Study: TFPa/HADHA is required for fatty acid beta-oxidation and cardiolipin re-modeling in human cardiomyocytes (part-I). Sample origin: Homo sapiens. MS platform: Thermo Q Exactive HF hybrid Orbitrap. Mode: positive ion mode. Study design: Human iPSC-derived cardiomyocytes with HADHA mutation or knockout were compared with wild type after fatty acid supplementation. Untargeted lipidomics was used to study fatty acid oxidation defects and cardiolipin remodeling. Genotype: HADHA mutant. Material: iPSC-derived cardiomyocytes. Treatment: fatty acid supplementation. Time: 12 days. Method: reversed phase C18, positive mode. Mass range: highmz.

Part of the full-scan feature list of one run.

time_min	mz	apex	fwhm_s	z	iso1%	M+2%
6.57	1614.7775	1.2e5	5	1	150	-
6.57	1232.4477	9.9e4	5	-	-	-
6.57	1611.8342	9.1e4	3	1	81	-
6.57	1233.9579	9.1e4	1	-	-	-
6.57	1664.3274	8.8e4	2	2	147	-
6.57	1661.7826	5.3e4	5	2	165	-
6.58	1245.4562	2.1e5	6	-	-	-
6.58	1665.8167	1.7e5	4	-	-	-
6.58	1622.8226	1.6e5	2	1	54	-
6.58	1215.9904	1.6e5	4	2	153	-
6.58	1638.7663	1.2e5	3	2	242	-
6.58	1655.7603	9.4e4	3	-	-	-
6.58	1221.4533	9.2e4	4	2	107	-
6.58	1781.3779	6.7e4	6	1	104	74
6.58	1659.7629	6.0e4	6	2	245	-
6.58	1680.7851	5.0e4	6	2	320	-
6.58	1237.4503	4.7e4	3	-	-	-
6.59	1682.2779	1.6e5	3	-	-	-
6.59	1578.2991	1.2e5	3	1	49	-
6.59	1708.3028	1.2e5	3	1	86	-
6.59	1680.3041	9.3e4	2	-	-	-
6.59	1695.2864	7.2e4	2	-	-	-
6.59	1655.7400	6.3e4	6	-	-	-
6.59	1695.7900	6.3e4	2	-	-	-
6.59	1689.2424	4.6e4	2	-	-	-
6.59	1264.4412	4.1e4	3	-	-	-
6.59	1237.9165	3.7e4	3	-	-	-
6.59	1674.7403	3.7e4	2	-	-	-
6.59	1617.2651	1.7e5	1	-	-	-
6.59	1659.2722	1.6e5	6	1	93	-
6.59	1231.4925	1.5e5	1	-	-	-
6.59	1257.9774	1.3e5	4	2	174	-
6.59	1232.9483	1.3e5	5	2	77	-
6.59	1668.7649	8.5e4	3	1	73	-
6.59	1682.7929	8.3e4	4	-	-	-
6.59	1706.2989	8.1e4	3	-	-	-
6.59	1667.2921	7.7e4	2	1	106	108
6.59	1673.2672	6.6e4	5	1	66	-
6.59	1698.2397	6.3e4	2	1	98	-
6.59	1684.2760	6.3e4	5	-	-	-
